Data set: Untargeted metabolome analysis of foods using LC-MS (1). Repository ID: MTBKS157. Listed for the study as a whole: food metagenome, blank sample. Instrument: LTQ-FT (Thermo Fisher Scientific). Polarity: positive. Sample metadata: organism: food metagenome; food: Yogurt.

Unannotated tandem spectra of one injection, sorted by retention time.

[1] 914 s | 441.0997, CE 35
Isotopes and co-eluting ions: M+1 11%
[145.0530,8%]
[211.2491,6%]
[236.9592,7%]
[241.8909,13%]
[279.1718,12%]
[325.1037,11%]
[340.9133,11%]
[342.8042,88%]
[344.7288,39%]
[350.4135,19%]
[365.3120,20%]
[367.3470,14%]
[368.3035,5%]
[378.7781,4%]
[381.2381,6%]
[394.9994,100%]
[404.9840,9%]

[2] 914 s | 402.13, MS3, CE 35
[101.0276,6%]
[137.7439,2%]
[216.0367,3%]
[328.1608,8%]
[338.4952,3%]
[340.9562,14%]
[374.2401,8%]
[384.1817,100%]
[385.4973,7%]

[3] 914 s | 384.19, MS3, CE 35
[253.1752,5%]
[285.0355,59%]
[301.4059,11%]
[340.3650,8%]
[345.2009,11%]
[356.3696,9%]
[366.2716,100%]
[373.2604,12%]

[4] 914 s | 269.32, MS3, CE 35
[185.0610,2%]
[212.3068,31%]
[213.2260,100%]
[253.0548,8%]

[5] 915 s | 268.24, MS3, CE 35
[121.0691,2%]
[149.1798,3%]
[212.0597,100%]
[213.1551,6%]

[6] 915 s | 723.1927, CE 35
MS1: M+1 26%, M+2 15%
[199.8086,21%]
[381.0550,100%]
[382.0876,24%]
[468.2343,13%]
[486.3259,15%]
[519.4105,10%]
[532.0646,10%]
[543.2618,9%]
[552.5540,10%]
[626.1993,9%]
[659.9288,14%]
[663.3550,5%]
[675.0085,62%]

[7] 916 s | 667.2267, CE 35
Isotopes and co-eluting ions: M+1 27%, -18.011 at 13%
[325.0991,24%]
[343.0076,14%]
[366.4415,46%]
[485.8536,17%]
[486.9017,100%]
[532.9734,26%]
[547.2020,16%]
[576.8304,10%]
[612.5832,6%]
[648.8752,24%]

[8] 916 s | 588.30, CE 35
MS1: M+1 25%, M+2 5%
[303.0511,2%]
[366.3217,7%]
[374.1296,3%]
[384.0901,65%]
[402.2397,100%]
[463.3542,2%]
[526.3596,3%]
[543.9799,13%]

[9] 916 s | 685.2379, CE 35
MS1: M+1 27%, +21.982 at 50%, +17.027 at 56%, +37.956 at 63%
[325.7760,33%]
[471.5043,36%]
[516.2071,100%]
[643.1500,31%]
[669.6412,19%]

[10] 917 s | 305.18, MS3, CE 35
[185.0069,5%]
[203.0370,3%]
[245.1205,100%]
[275.1468,3%]
[287.0428,5%]

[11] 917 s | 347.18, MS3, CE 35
[185.0468,27%]
[202.9990,100%]
[256.8157,24%]
[283.1144,15%]
[287.1004,8%]
[316.9007,59%]

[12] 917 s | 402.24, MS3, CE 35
[358.2888,2%]
[384.2567,100%]

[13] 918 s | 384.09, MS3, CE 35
[169.6751,4%]
[184.9237,2%]
[267.1252,4%]
[285.1775,100%]
[321.8925,2%]
[338.4749,18%]
[339.1852,3%]
[340.4981,3%]
[356.1046,28%]
[366.2473,72%]
[367.0907,7%]

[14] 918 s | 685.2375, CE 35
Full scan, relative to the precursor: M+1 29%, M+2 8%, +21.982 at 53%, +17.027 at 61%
[324.8905,25%]
[342.9002,24%]
[344.2513,25%]
[379.3569,19%]
[434.8604,19%]
[667.6829,100%]

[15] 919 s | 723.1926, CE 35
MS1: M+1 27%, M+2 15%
[381.2258,55%]
[433.8872,27%]
[468.4943,84%]
[471.8195,85%]
[552.8657,100%]
[565.8739,29%]
[628.0814,99%]
[633.6372,85%]
[639.1967,35%]

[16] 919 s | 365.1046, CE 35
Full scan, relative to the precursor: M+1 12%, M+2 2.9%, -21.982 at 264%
[185.0472,5%]
[203.0569,10%]
[245.1219,7%]
[274.9258,3%]
[305.1992,100%]
[306.1050,4%]
[335.1541,2%]
[347.1306,73%]
[348.2981,4%]
[355.6657,2%]

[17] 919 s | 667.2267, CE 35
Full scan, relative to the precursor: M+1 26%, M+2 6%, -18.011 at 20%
[325.1119,97%]
[343.0607,78%]
[354.3868,46%]
[419.7321,26%]
[487.0151,11%]
[504.7745,44%]
[569.5479,47%]
[577.3543,100%]
[613.3951,38%]
[650.7021,13%]

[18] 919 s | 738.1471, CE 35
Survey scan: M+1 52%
[289.0226,2%]
[317.7792,5%]
[363.8488,4%]
[378.9581,3%]
[396.1487,17%]
[438.2003,12%]
[456.1388,100%]
[619.1280,8%]
[660.1937,4%]
[660.9258,5%]
[702.2333,4%]
[720.0795,22%]

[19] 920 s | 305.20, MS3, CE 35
[143.1588,4%]
[147.1839,3%]
[184.9678,8%]
[245.1617,100%]
[275.1992,17%]

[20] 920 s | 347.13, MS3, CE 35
[185.0147,83%]
[203.2177,83%]
[221.3831,8%]
[274.6923,12%]
[317.2253,100%]
[319.0883,27%]
[329.0037,49%]

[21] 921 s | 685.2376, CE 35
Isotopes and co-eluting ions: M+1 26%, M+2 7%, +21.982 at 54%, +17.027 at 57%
[274.1636,8%]
[306.1939,14%]
[342.4048,35%]
[343.1571,62%]
[383.3318,9%]
[457.9175,18%]
[505.1743,31%]
[506.1737,30%]
[538.8956,15%]
[588.2523,15%]
[667.8233,100%]
[668.4252,20%]

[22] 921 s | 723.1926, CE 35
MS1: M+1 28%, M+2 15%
[381.1733,39%]
[382.2694,44%]
[515.4332,50%]
[552.7006,100%]
[626.1896,8%]
[664.5756,40%]
[685.0513,12%]
[692.9594,30%]

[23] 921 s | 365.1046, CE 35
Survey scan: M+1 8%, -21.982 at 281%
[184.9747,2%]
[203.0425,12%]
[245.0792,6%]
[274.9110,5%]
[305.1220,100%]
[306.1891,6%]
[335.0814,3%]
[347.2019,77%]
[348.2419,4%]

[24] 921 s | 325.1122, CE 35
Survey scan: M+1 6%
[162.8840,5%]
[212.0998,2%]
[213.1680,3%]
[268.1597,100%]
[269.2868,32%]

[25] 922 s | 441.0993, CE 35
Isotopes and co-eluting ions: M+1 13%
[282.8233,19%]
[324.9885,26%]
[342.9219,100%]
[394.0806,8%]
[394.9999,52%]
[399.9697,42%]
[405.2245,20%]
[423.4293,16%]

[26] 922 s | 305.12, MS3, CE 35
[142.9960,4%]
[185.0915,6%]
[245.1209,100%]
[275.3889,3%]
[287.0361,8%]

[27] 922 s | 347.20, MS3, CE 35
[184.7859,36%]
[202.9711,51%]
[317.1902,100%]

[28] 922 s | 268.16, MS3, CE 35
[212.1224,100%]
[252.2284,7%]

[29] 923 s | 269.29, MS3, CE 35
[212.0930,56%]
[213.1779,100%]

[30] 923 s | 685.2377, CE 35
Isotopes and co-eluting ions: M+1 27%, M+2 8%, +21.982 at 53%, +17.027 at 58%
[343.0110,59%]
[429.0641,32%]
[465.1572,66%]
[505.2178,43%]
[506.0223,100%]
[544.4420,35%]
[587.9528,87%]
[595.8771,81%]
[650.0345,22%]
[668.0131,67%]

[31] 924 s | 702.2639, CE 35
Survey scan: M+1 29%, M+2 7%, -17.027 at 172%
[248.9323,28%]
[571.6563,18%]
[614.6166,13%]
[686.4158,100%]

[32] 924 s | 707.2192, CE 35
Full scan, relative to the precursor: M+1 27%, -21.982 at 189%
[365.1406,100%]
[366.2583,38%]

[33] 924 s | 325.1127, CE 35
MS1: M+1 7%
[162.8795,6%]
[212.1432,6%]
[268.1419,100%]
[269.2214,52%]
[306.8174,4%]

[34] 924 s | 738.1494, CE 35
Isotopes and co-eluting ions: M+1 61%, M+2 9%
[305.9744,5%]
[396.3759,9%]
[397.1619,10%]
[438.0023,12%]
[456.2017,100%]
[539.8105,15%]
[619.0445,13%]
[679.0617,10%]
[702.3006,21%]
[720.5703,2%]

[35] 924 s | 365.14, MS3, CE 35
[185.0303,3%]
[203.0499,25%]
[245.2074,17%]
[305.1716,100%]
[347.1332,30%]
[348.1977,23%]

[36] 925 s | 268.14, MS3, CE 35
[212.1395,100%]
[252.2163,5%]

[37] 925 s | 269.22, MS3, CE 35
[121.0642,10%]
[185.1323,8%]
[212.0114,59%]
[213.1666,100%]
[253.2571,51%]

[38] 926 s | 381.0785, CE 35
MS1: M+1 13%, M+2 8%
[146.7397,14%]
[162.6482,15%]
[290.1916,100%]
[362.8810,13%]

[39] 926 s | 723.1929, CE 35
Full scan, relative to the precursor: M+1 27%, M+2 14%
[290.8693,8%]
[381.0787,100%]

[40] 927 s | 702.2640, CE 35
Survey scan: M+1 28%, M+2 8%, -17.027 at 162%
[191.4133,100%]
[687.0494,76%]

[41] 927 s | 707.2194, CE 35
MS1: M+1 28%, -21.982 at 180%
[334.2366,8%]
[365.2182,100%]
[366.3057,72%]
[609.8431,7%]
[612.2014,6%]

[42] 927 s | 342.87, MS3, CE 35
[324.4472,83%]
[325.1631,100%]

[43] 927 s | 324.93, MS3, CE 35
[162.7541,100%]

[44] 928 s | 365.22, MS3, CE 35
[140.5490,49%]
[171.4696,15%]
[203.0994,25%]
[305.0737,28%]
[347.4461,100%]

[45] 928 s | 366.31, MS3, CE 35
[204.3109,19%]
[245.9051,53%]
[306.1156,100%]
[348.0212,63%]

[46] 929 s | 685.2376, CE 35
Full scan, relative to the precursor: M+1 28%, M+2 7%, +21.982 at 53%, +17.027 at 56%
[324.9856,23%]
[340.8912,6%]
[343.0047,64%]
[400.1768,6%]
[414.0911,3%]
[469.8895,2%]
[481.3721,5%]
[486.8152,14%]
[503.7007,5%]
[504.9828,63%]
[538.4351,3%]
[586.8160,2%]
[595.2258,5%]
[615.7768,3%]
[649.0778,23%]
[666.8267,100%]
[669.4307,6%]

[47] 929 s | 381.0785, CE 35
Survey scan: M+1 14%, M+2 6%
[196.2902,21%]
[203.0950,33%]
[233.9340,18%]
[290.6649,100%]
[362.9773,13%]

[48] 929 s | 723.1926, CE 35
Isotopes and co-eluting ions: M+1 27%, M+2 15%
[381.2642,100%]
[381.9209,43%]
[622.6003,10%]
[625.2025,6%]
[626.5360,30%]

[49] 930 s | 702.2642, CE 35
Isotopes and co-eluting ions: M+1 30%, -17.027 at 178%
[523.4022,12%]
[540.7394,46%]
[571.7026,100%]
[685.0365,61%]
[686.4967,96%]

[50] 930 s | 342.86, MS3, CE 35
[162.8460,9%]
[324.7959,100%]

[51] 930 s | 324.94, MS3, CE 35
[122.9955,59%]
[271.2582,100%]

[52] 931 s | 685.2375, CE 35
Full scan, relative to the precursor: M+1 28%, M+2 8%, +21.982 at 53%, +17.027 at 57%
[307.1813,11%]
[324.7688,64%]
[343.0051,86%]
[355.1462,13%]
[388.4561,4%]
[484.4115,4%]
[487.2449,31%]
[505.0255,100%]
[588.9606,4%]
[598.7474,5%]
[648.1481,27%]
[649.0911,17%]
[649.8150,17%]
[667.0428,57%]

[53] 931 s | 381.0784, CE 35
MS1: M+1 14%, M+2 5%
[248.0295,16%]
[276.8743,20%]
[282.9765,19%]
[291.2126,100%]
[362.8124,21%]

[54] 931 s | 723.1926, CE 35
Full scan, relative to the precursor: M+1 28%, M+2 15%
[372.4270,88%]
[381.3049,100%]
[509.3365,10%]
[586.6487,15%]
[633.0337,28%]

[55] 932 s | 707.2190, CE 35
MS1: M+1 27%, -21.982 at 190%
[365.1558,100%]

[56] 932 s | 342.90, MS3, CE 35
[180.7646,38%]
[255.4833,16%]
[286.4065,35%]
[325.0225,100%]

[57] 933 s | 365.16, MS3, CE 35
[185.0597,2%]
[203.1559,5%]
[287.1990,4%]
[305.2018,100%]
[347.1096,48%]

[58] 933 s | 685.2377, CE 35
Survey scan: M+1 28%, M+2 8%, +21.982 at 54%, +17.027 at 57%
[307.1396,12%]
[325.0055,43%]
[342.0924,7%]
[343.0128,66%]
[464.2516,12%]
[486.6802,100%]
[504.5654,75%]
[505.3303,15%]
[648.9117,10%]
[667.0605,31%]

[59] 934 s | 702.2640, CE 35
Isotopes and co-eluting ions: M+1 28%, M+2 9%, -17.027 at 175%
[479.8385,100%]
[564.7802,59%]
[612.0500,41%]

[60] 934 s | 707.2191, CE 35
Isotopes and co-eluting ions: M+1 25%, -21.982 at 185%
[365.2559,100%]

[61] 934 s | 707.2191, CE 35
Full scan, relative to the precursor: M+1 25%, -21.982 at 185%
[365.2048,100%]
[366.2802,61%]

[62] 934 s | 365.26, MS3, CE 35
[202.9600,19%]
[305.1187,100%]
[347.1254,60%]

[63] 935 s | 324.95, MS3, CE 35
[85.4672,100%]

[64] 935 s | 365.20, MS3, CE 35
[184.9316,13%]
[203.0981,44%]
[245.3371,3%]
[274.9170,3%]
[305.1876,94%]
[306.2373,40%]
[347.2539,100%]
[348.2569,60%]

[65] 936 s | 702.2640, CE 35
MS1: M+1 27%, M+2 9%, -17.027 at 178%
[684.5043,100%]
[685.1307,37%]
[692.9016,37%]

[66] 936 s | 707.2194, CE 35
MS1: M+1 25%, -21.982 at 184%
[365.1412,100%]

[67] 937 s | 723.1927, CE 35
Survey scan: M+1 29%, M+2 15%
[470.4957,17%]
[544.9476,37%]
[605.0345,100%]
[606.1277,21%]
[659.2149,18%]
[676.3926,27%]
[678.6190,37%]

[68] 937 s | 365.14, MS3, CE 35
[185.0840,7%]
[202.7480,7%]
[305.0728,100%]
[347.1658,70%]

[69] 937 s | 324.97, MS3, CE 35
[214.6949,100%]

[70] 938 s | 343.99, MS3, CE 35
[294.8257,50%]
[325.6637,100%]

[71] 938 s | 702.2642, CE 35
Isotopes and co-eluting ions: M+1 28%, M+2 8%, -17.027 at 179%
[528.8173,52%]
[539.9335,17%]
[593.5773,84%]
[684.3929,54%]
[692.6081,100%]

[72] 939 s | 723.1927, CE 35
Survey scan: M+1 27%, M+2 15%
[205.8006,42%]
[381.2116,98%]
[383.1910,100%]
[468.1802,22%]
[505.2475,36%]
[627.2761,35%]

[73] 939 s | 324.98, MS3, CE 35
[216.6967,69%]
[288.6492,100%]

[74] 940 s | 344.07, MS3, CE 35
[254.2947,100%]
